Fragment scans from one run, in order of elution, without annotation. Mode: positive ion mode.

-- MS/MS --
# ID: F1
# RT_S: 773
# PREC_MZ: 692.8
# m/z	relative abundance
689.4	142
594.9	127
589.3	137
570.9	137
502.9	159
488.8	117
481.2	117
473.9	140
472.9	110
435.6	112
430.9	177
422.9	120
421.9	110
394.9	135
376.9	110
373.3	130
372.4	117
371.9	117
362.9	157
354.9	127
352.9	281
336.9	281
333.2	110
325.2	122
294.9	257
287.2	137
286.9	120
271.0	222
266.0	132
239.1	140
226.9	999
218.0	132
216.9	441
201.0	608
159.0	511
108.0	132

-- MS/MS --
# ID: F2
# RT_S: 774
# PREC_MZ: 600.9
# m/z	relative abundance
600.6	105
599.3	94
598.9	142
570.4	148
567.9	129
566.9	330
556.9	118
542.9	145
533.4	142
498.9	113
451.9	126
447.9	113
430.9	535
420.9	97
396.9	134
390.3	107
363.9	113
362.9	440
336.9	110
328.9	140
326.9	105
312.1	113
294.9	110
291.1	140
271.0	132
246.1	175
245.1	107
243.1	158
239.1	99
239.0	115
229.0	107
228.0	177
226.9	999
219.0	105
201.0	172
159.0	666

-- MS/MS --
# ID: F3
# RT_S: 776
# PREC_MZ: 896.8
# m/z	relative abundance
896.6	143
880.8	172
832.0	178
744.9	159
706.8	159
669.8	165
634.9	150
625.8	153
611.9	165
611.0	181
576.8	162
566.9	175
566.9	140
556.8	150
553.9	146
547.0	159
490.9	213
488.9	302
488.7	140
475.4	162
472.9	210
437.2	159
430.9	188
430.9	321
420.9	220
408.0	229
407.0	156
365.9	140
354.9	143
352.9	493
339.0	156
336.9	165
294.9	172
271.0	178
226.9	999
203.0	175

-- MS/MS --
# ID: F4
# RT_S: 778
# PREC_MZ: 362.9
# m/z	relative abundance
363.3	497
362.8	95
358.8	64
242.1	114
241.1	90
240.1	200
233.1	69
232.1	133
230.1	114
228.0	93
227.0	440
212.1	143
199.1	69
161.2	81
160.0	88
159.4	48
159.0	999
148.1	138
123.1	157
91.0	264

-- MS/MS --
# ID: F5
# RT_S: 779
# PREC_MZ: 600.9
# m/z	relative abundance
599.4	91
598.4	203
597.9	119
567.9	91
566.9	110
558.7	121
556.9	89
535.5	97
502.9	112
499.9	89
498.9	277
465.2	85
464.2	87
452.9	99
446.9	95
432.9	165
430.9	432
420.9	178
395.9	83
366.9	102
362.9	362
337.9	140
336.9	110
295.0	108
286.3	125
267.0	85
266.0	112
242.9	106
228.0	102
227.0	999
201.0	167
161.0	106
159.0	235
147.0	99
106.1	95
91.0	110

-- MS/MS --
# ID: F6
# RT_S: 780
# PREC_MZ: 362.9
# m/z	relative abundance
363.3	83
363.3	944
361.4	198
347.2	212
345.3	147
336.1	239
321.1	189
310.2	101
310.2	156
269.3	170
246.6	120
243.1	147
242.3	226
242.1	290
240.1	175
233.2	193
232.8	262
232.1	474
230.1	354
227.0	479
225.9	230
211.0	143
177.0	299
162.7	74
161.0	193
160.0	221
159.0	999
149.1	248
91.0	506

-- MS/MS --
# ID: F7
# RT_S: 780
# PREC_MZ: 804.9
# m/z	relative abundance
800.7	102
782.8	91
770.9	157
749.9	157
740.8	111
715.9	113
702.9	257
641.2	91
636.0	108
634.9	91
599.9	98
575.2	102
566.9	149
563.4	94
542.9	113
541.0	147
528.9	96
498.9	96
489.3	102
472.9	113
433.0	119
432.0	157
430.9	659
379.9	147
375.9	100
362.9	359
336.9	113
295.0	123
231.1	96
231.0	151
227.0	999
207.5	96
201.0	185
159.0	166
130.0	111
91.0	94

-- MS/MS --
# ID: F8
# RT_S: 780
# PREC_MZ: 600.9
# m/z	relative abundance
598.3	85
598.3	96
572.9	102
567.9	75
566.9	77
563.9	73
532.9	83
531.2	79
526.9	73
498.9	136
462.9	116
460.9	87
434.9	165
432.0	100
431.8	157
430.9	592
404.9	73
396.0	77
378.9	118
363.4	94
362.9	352
352.9	79
337.2	87
329.2	75
311.0	94
295.0	187
294.9	118
258.9	75
243.0	106
239.1	98
228.0	108
227.0	999
201.0	181
181.1	104
159.0	250
141.0	75

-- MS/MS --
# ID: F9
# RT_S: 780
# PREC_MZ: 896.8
# m/z	relative abundance
744.9	178
692.9	178
689.6	147
625.3	144
624.9	243
567.9	147
556.9	287
554.9	175
541.0	202
498.9	284
490.9	195
488.9	161
488.9	236
475.0	192
472.9	150
448.2	161
447.9	181
430.9	263
422.9	140
421.9	161
420.9	329
415.3	144
404.9	157
364.0	260
362.9	540
354.9	161
352.9	229
336.9	301
295.0	157
271.0	181
228.0	150
227.0	999
219.1	178
217.0	178
159.0	144
137.1	171

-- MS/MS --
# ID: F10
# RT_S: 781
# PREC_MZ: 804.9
# m/z	relative abundance
801.8	88
796.9	113
772.9	88
770.9	153
762.9	88
735.1	88
704.9	90
702.9	94
678.0	92
666.9	90
634.9	94
573.3	84
568.0	119
533.0	121
501.0	117
500.0	113
498.9	224
465.0	86
462.9	84
437.2	105
431.0	161
373.0	94
365.0	90
364.0	128
363.0	316
357.9	103
325.3	113
299.0	94
295.0	117
271.0	84
243.0	88
229.0	98
228.0	153
227.0	999
159.0	107
120.7	107

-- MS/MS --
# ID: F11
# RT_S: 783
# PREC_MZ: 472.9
# m/z	relative abundance
473.3	135
471.4	152
470.3	166
351.1	90
337.0	159
325.2	159
318.2	83
312.9	128
295.0	69
274.1	149
271.0	121
263.2	149
243.1	128
240.0	152
227.0	162
203.0	142
201.0	999
175.0	214
159.0	138
159.0	145
137.1	162
135.0	422
130.0	138
80.9	304

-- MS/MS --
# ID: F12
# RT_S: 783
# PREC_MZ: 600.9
# m/z	relative abundance
571.9	66
567.0	265
505.9	58
502.9	70
499.0	160
466.3	76
465.3	70
464.3	65
431.0	241
412.3	65
411.0	65
397.9	75
396.9	59
395.9	61
390.0	58
386.2	58
381.4	91
365.0	73
364.0	110
363.0	82
363.0	518
361.2	69
353.9	90
326.9	56
326.1	77
314.2	76
295.0	125
269.0	56
261.1	117
231.0	58
228.0	98
227.0	999
225.1	69
217.0	62
159.0	343
91.0	56

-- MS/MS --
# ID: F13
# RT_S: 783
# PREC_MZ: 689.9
# m/z	relative abundance
689.6	294
677.9	193
677.0	242
676.9	170
609.0	219
556.9	183
555.2	140
540.9	189
499.0	144
488.9	144
475.0	153
474.0	163
473.0	248
470.0	163
431.0	598
420.9	457
414.9	258
402.0	196
386.3	163
365.0	356
363.0	500
353.9	140
352.9	637
350.0	147
337.0	206
330.3	166
319.2	193
298.2	144
295.0	336
290.2	150
227.0	150
227.0	999
217.0	140
201.0	215
159.0	470
135.0	212

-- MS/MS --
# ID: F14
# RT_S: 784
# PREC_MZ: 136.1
# m/z	relative abundance
136.3	35
136.1	402
136.0	25
134.1	267
132.1	38
124.1	36
123.1	46
123.0	33
122.1	175
122.1	41
121.2	23
121.1	999
120.1	467
119.1	57
118.1	72
117.1	53
109.1	41
107.1	59
106.1	20
106.1	202
105.1	91
104.1	33
103.1	37
96.1	54
94.1	56
92.1	62
91.1	86
83.8	57

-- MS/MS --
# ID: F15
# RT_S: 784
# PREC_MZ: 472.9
# m/z	relative abundance
473.2	205
469.9	79
429.3	247
427.4	134
384.6	276
381.0	100
349.0	176
339.1	209
337.0	201
325.2	155
312.9	184
311.0	150
303.9	192
295.1	155
245.2	209
234.2	130
227.0	414
211.1	259
211.1	188
202.1	196
201.0	999
185.4	105
175.0	293
159.0	247
137.1	184
135.0	125
134.0	67
133.0	205
130.0	130

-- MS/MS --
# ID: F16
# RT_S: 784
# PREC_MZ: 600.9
# m/z	relative abundance
599.1	57
597.4	55
571.0	122
567.0	88
553.4	52
531.0	58
518.9	48
499.0	111
433.3	52
432.0	59
431.0	263
425.2	58
394.9	57
365.9	61
364.0	59
363.0	241
353.0	59
337.0	149
330.0	68
329.0	49
327.0	55
297.0	69
295.1	54
295.0	97
277.2	69
269.0	50
263.2	57
245.0	88
231.0	47
228.0	58
227.0	999
217.0	51
205.1	53
203.0	55
160.0	57
159.0	146

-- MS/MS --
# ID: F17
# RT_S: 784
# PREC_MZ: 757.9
# m/z	relative abundance
758.0	101
757.8	72
755.6	84
745.0	92
677.0	130
675.0	69
635.0	72
609.0	121
607.0	92
584.0	79
541.0	121
538.0	74
490.0	87
489.0	151
488.0	86
473.0	126
437.3	94
431.0	341
420.9	136
405.0	86
365.0	103
363.0	276
353.9	74
352.9	96
342.9	72
326.9	103
295.0	66
271.0	66
266.0	72
243.0	133
228.0	94
227.0	71
227.0	999
201.0	87
190.9	71
159.0	314

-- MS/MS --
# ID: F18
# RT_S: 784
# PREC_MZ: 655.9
# m/z	relative abundance
655.7	117
653.5	104
653.0	117
609.0	125
557.0	138
550.9	110
541.0	227
518.9	216
499.0	104
485.0	138
475.0	258
474.0	133
473.0	370
454.0	125
431.0	107
421.0	107
405.0	123
395.0	110
385.3	130
363.3	138
363.0	386
343.1	130
337.0	227
319.2	107
295.0	125
293.3	107
277.0	149
273.0	120
271.0	115
265.1	128
228.0	146
227.0	999
202.0	154
201.0	146
159.0	250
107.0	201

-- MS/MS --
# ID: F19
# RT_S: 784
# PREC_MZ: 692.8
# m/z	relative abundance
609.0	122
592.9	110
582.9	98
571.0	132
546.9	104
531.0	96
524.9	114
475.0	118
473.0	212
436.0	110
409.0	124
405.0	182
367.0	144
363.0	100
354.0	100
353.0	258
337.0	444
333.2	122
308.9	108
295.0	166
288.0	102
271.0	186
266.0	112
263.2	130
256.2	96
243.0	116
231.0	112
229.0	104
228.0	160
227.0	999
219.0	122
217.0	306
201.0	338
175.0	128
159.0	146
135.0	152

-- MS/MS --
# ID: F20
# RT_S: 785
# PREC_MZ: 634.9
# m/z	relative abundance
431.0	37
364.0	22
363.0	102
295.0	39
229.0	27
228.0	28
227.0	999
159.0	195

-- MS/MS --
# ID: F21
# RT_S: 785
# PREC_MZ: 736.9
# m/z	relative abundance
736.6	65
733.7	62
703.0	287
655.0	70
635.0	200
592.9	65
569.0	78
567.0	172
531.0	64
500.0	61
499.0	143
463.0	112
435.0	61
434.0	77
433.0	146
431.0	592
427.7	69
422.0	61
413.0	68
405.3	64
405.0	61
399.0	64
396.0	74
381.4	122
380.3	77
367.0	69
365.0	61
364.0	69
363.0	312
349.2	78
295.0	180
293.0	76
228.0	157
227.0	999
201.0	89
159.0	256

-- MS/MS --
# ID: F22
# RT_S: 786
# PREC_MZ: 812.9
# m/z	relative abundance
809.6	105
797.9	120
784.9	103
677.0	140
635.0	99
611.0	133
609.0	999
583.0	92
567.0	103
541.0	743
538.3	112
499.0	138
476.3	110
475.0	92
474.0	221
473.0	329
470.0	172
459.2	105
455.4	133
431.0	219
406.0	103
405.0	305
403.0	103
402.0	219
393.0	107
379.0	116
363.0	303
353.3	95
337.0	202
271.0	200
266.0	97
243.0	193
227.0	565
217.0	103
159.0	183
150.2	138

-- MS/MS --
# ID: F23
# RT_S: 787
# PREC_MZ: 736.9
# m/z	relative abundance
736.5	66
729.0	58
719.0	59
704.0	60
703.0	258
694.0	66
681.1	60
679.0	60
636.0	52
635.0	157
634.9	59
616.9	61
567.0	275
557.0	70
541.0	53
531.0	58
499.0	316
481.0	52
474.0	55
465.3	65
431.0	838
392.4	52
382.4	61
381.4	111
364.0	163
363.0	484
295.0	152
266.0	62
228.0	112
227.0	999
226.8	50
217.0	51
201.0	67
191.0	62
159.0	438
130.0	55

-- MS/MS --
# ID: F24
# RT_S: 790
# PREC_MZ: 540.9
# m/z	relative abundance
541.1	37
523.2	44
475.3	38
406.2	47
404.9	36
379.0	78
376.9	35
362.3	36
360.9	36
358.9	42
352.2	40
350.9	35
349.2	37
339.0	33
334.9	39
315.0	50
311.0	89
299.0	45
292.9	36
267.1	43
264.0	44
246.1	46
243.0	44
231.0	42
227.0	103
221.0	35
202.0	53
201.0	999
198.0	36
192.0	37
175.0	113
159.0	164
135.0	35
133.0	48
133.0	48
130.0	34

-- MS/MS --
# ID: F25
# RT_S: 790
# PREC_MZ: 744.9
# m/z	relative abundance
744.6	102
744.5	86
718.9	88
712.9	109
680.9	94
670.9	94
602.9	88
586.9	88
586.9	90
582.9	111
576.9	88
543.0	100
541.0	96
474.0	86
472.9	165
436.9	109
431.0	205
406.9	102
405.0	480
385.2	88
382.5	98
364.0	173
363.0	265
337.0	880
311.0	86
271.0	127
269.0	96
268.0	86
255.1	84
251.0	82
243.0	98
227.0	593
202.0	90
201.0	999
177.0	151
159.0	344

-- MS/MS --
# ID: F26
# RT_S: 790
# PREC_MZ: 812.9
# m/z	relative abundance
812.9	112
808.6	116
780.9	135
775.9	138
757.6	109
746.9	150
729.9	135
718.9	104
677.0	164
611.0	104
610.0	130
608.9	505
578.9	119
567.0	109
541.0	135
541.0	465
514.9	107
498.9	138
475.0	112
473.0	655
470.0	102
446.9	126
440.9	116
431.0	287
405.0	223
378.9	104
363.0	199
337.0	209
295.0	242
271.0	126
242.9	102
235.9	109
228.0	192
227.0	999
159.0	358
150.2	176

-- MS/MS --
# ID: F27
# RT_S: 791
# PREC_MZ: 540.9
# m/z	relative abundance
472.9	53
453.0	54
443.0	88
436.4	57
417.0	57
408.9	53
407.5	89
397.0	88
388.9	70
363.0	64
363.0	65
361.0	49
357.3	53
341.0	53
335.0	92
310.4	60
307.2	63
307.0	60
305.0	67
302.0	65
271.0	131
269.0	69
267.0	57
263.0	67
247.0	53
244.0	53
243.0	170
227.0	251
213.2	59
202.0	82
201.0	999
175.0	65
159.0	308
135.0	58
133.0	60
126.1	59

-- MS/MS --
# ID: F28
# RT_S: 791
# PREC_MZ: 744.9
# m/z	relative abundance
737.0	98
736.5	123
692.9	168
652.0	90
639.0	92
625.0	111
623.0	88
603.0	90
561.0	109
541.0	137
474.0	96
473.0	140
441.0	123
435.0	100
421.0	121
406.0	127
405.0	441
394.0	121
363.0	96
341.0	86
339.0	193
338.0	148
337.0	999
328.0	82
295.0	88
289.0	115
269.0	109
266.0	88
243.0	119
229.0	92
228.0	125
227.0	708
201.0	761
175.0	146
159.0	505
124.0	119

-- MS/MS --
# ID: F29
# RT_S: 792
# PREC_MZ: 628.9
# m/z	relative abundance
609.9	86
572.9	84
566.9	80
553.0	93
488.0	65
485.0	93
484.9	87
440.9	65
438.0	74
419.0	71
414.0	86
400.0	65
377.0	83
376.9	77
367.0	70
363.0	89
357.0	93
353.2	83
351.0	87
337.0	79
311.0	87
309.0	67
303.0	71
291.0	86
290.0	134
289.0	999
281.0	73
279.0	81
263.0	113
243.0	70
229.4	65
227.0	619
221.0	343
160.1	73
159.0	151
123.0	97

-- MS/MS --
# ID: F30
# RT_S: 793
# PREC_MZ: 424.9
# m/z	relative abundance
394.9	95
394.9	76
388.9	104
385.2	123
376.9	112
358.9	112
350.9	104
346.4	97
339.9	76
329.0	121
314.9	102
289.0	130
284.0	183
282.9	78
269.7	147
258.9	102
252.0	157
251.0	135
242.9	83
239.0	209
233.0	83
229.2	104
227.0	74
225.0	76
223.0	83
222.0	90
221.0	999
214.9	81
211.1	88
198.9	112
190.9	85
179.0	133
173.1	95
159.0	138
92.0	166
66.8	126

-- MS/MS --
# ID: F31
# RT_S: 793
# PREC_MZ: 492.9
# m/z	relative abundance
438.9	76
422.9	99
403.3	71
392.9	68
390.9	71
387.9	66
376.9	83
366.9	61
346.9	61
330.9	74
326.9	67
325.9	68
300.9	68
297.0	68
290.0	79
289.0	275
286.9	64
285.0	99
278.9	89
269.9	80
268.9	74
255.9	70
251.0	67
242.9	64
241.0	63
236.9	82
231.0	84
227.0	150
223.0	77
222.0	66
221.0	999
220.8	61
214.9	73
195.0	63
160.0	66
159.0	99

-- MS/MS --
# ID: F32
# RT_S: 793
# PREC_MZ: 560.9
# m/z	relative abundance
557.0	89
546.9	74
534.9	79
530.9	87
509.9	74
493.2	96
470.9	78
468.9	79
451.2	76
434.9	71
432.9	73
422.9	76
416.9	84
413.9	86
383.0	102
382.8	71
380.9	99
360.9	79
356.9	140
348.9	91
338.9	73
324.2	74
306.9	76
290.0	71
289.0	949
274.9	84
269.3	73
243.0	83
239.0	107
227.0	84
221.0	999
201.0	84
195.1	69
159.0	74
92.6	74
91.0	87

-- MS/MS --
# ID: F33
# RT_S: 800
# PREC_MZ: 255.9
# m/z	relative abundance
242.9	129
240.4	179
239.9	158
230.9	115
225.0	122
221.9	113
216.9	119
216.9	113
214.9	113
212.9	129
208.9	209
200.9	129
198.9	129
194.9	124
186.9	202
185.9	149
183.9	177
182.9	138
177.9	138
177.4	135
176.9	119
175.1	154
168.9	129
161.0	115
158.9	999
156.9	129
146.9	119
142.9	124
141.9	113
140.9	202
140.1	119
134.9	117
121.0	126
114.9	113
112.9	117
96.9	154

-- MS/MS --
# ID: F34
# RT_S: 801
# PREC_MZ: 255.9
# m/z	relative abundance
248.9	172
241.4	183
232.8	143
231.9	175
228.9	186
226.2	140
220.9	140
214.5	166
209.9	169
209.0	163
195.9	203
195.0	149
190.9	157
183.9	149
177.4	186
176.9	266
174.9	163
168.9	129
168.9	157
166.9	160
165.9	157
161.9	157
160.9	177
158.9	999
153.0	143
152.9	135
151.9	172
140.9	484
135.9	209
132.9	143
130.9	140
128.9	172
125.0	152
116.9	163
113.9	143
96.9	143

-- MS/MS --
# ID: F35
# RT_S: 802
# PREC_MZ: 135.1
# m/z	relative abundance
135.1	164
134.9	217
132.9	210
132.0	160
124.0	164
122.1	225
121.1	999
120.1	217
119.9	145
116.9	172
116.0	160
108.1	210
108.0	290
107.1	160
106.0	149
98.0	198
94.0	248
89.9	217
89.0	282

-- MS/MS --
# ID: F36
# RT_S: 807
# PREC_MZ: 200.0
# m/z	relative abundance
200.0	121
195.0	138
188.9	145
187.9	140
178.0	183
177.0	530
176.9	119
175.0	183
171.0	102
169.0	202
164.0	128
161.0	157
160.0	117
159.0	999
158.0	119
157.0	147
156.9	107
153.0	157
152.9	131
151.5	150
151.0	133
141.0	935
139.0	371
134.9	404
134.0	95
132.0	105
122.9	288
121.9	95
121.0	383
117.9	102
116.9	224
116.0	176
116.0	152
109.5	93
99.0	124
96.9	155

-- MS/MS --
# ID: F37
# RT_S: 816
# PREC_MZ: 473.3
# m/z	relative abundance
473.3	999
470.9	146
450.8	188
432.9	125
429.4	158
404.3	131
403.8	152
375.4	197
374.9	146
371.8	125
364.8	134
351.8	158
348.9	158
346.5	143
344.3	170
342.9	161
338.8	131
336.2	158
334.9	134
332.9	119
312.3	140
301.1	131
292.6	152
267.1	116
259.0	173
242.9	158
225.1	143
223.1	212
223.1	134
202.1	167
201.1	134
200.1	218
175.0	197
149.0	245
106.4	107
104.6	131

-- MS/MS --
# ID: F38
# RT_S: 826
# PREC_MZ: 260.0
# m/z	relative abundance
255.0	224
252.9	160
238.4	397
237.9	285
236.9	999
234.9	297
233.9	176
230.9	157
221.9	227
219.9	157
218.9	723
212.9	251
212.4	170
205.0	221
200.9	542
200.0	164
199.9	194
198.9	533
196.9	151
193.9	227
191.4	173
182.9	263
179.1	182
176.0	242
175.0	151
174.2	151
164.0	191
155.9	170
152.9	160
147.9	221
145.0	179
144.0	212
134.9	145
121.0	170
106.0	154
98.0	142

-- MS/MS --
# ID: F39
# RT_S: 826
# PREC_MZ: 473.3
# m/z	relative abundance
473.3	999
433.3	125
424.4	153
407.9	123
405.3	115
396.8	143
390.9	150
379.4	115
378.9	143
376.8	155
374.9	135
373.3	153
372.9	143
370.0	135
357.3	118
357.0	113
353.9	118
353.5	143
348.9	118
336.2	113
321.4	153
307.9	150
296.2	130
283.3	125
268.1	258
256.9	110
235.1	113
225.1	158
217.9	115
207.1	253
200.1	230
199.0	123
195.0	165
185.0	133
155.0	123
149.1	120

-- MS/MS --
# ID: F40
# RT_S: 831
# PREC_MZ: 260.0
# m/z	relative abundance
255.0	176
254.9	133
253.9	156
238.9	244
236.9	284
234.9	176
231.9	156
230.9	139
225.9	136
224.9	167
219.9	153
218.9	522
217.9	199
216.9	378
214.9	182
212.9	236
210.9	165
208.4	190
206.9	159
202.9	182
200.9	999
198.9	326
194.9	199
189.0	131
187.9	170
177.4	196
174.9	213
172.9	156
168.9	159
165.0	136
162.9	136
156.0	136
141.0	128
125.0	139
114.9	165
98.0	131

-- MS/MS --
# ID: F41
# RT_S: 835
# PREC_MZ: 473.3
# m/z	relative abundance
473.3	999
471.6	113
461.8	119
455.1	147
407.8	116
404.8	125
401.8	164
396.8	122
387.3	136
377.0	150
373.4	141
371.8	164
358.4	159
357.9	127
350.9	136
345.5	198
343.2	167
339.8	113
335.0	119
324.8	156
303.4	133
301.1	156
294.9	173
286.9	127
268.1	249
224.1	136
223.1	147
207.1	187
204.9	127
203.1	170
202.1	141
200.9	116
200.1	456
167.1	175
150.0	181
149.0	147

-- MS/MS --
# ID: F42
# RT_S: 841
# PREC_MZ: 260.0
# m/z	relative abundance
256.0	137
254.0	173
253.0	132
239.4	124
237.0	999
234.9	124
219.9	158
219.9	114
219.9	140
218.9	205
218.0	129
216.9	220
213.9	116
206.9	171
204.4	166
201.9	140
201.0	124
200.9	212
198.9	132
194.9	375
186.4	140
183.0	135
182.9	140
182.0	124
181.4	166
176.9	173
169.5	114
144.0	155
142.0	127
136.9	127
134.9	334
134.0	148
120.0	135
116.9	109
102.0	179
98.0	166

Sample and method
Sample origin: Acropora yongei
Instrument: maXis
Material: coral tissue extract
Extract: 70% methanol
Method: C18 UPLC, positive ESI, maXis Q-TOF
Study: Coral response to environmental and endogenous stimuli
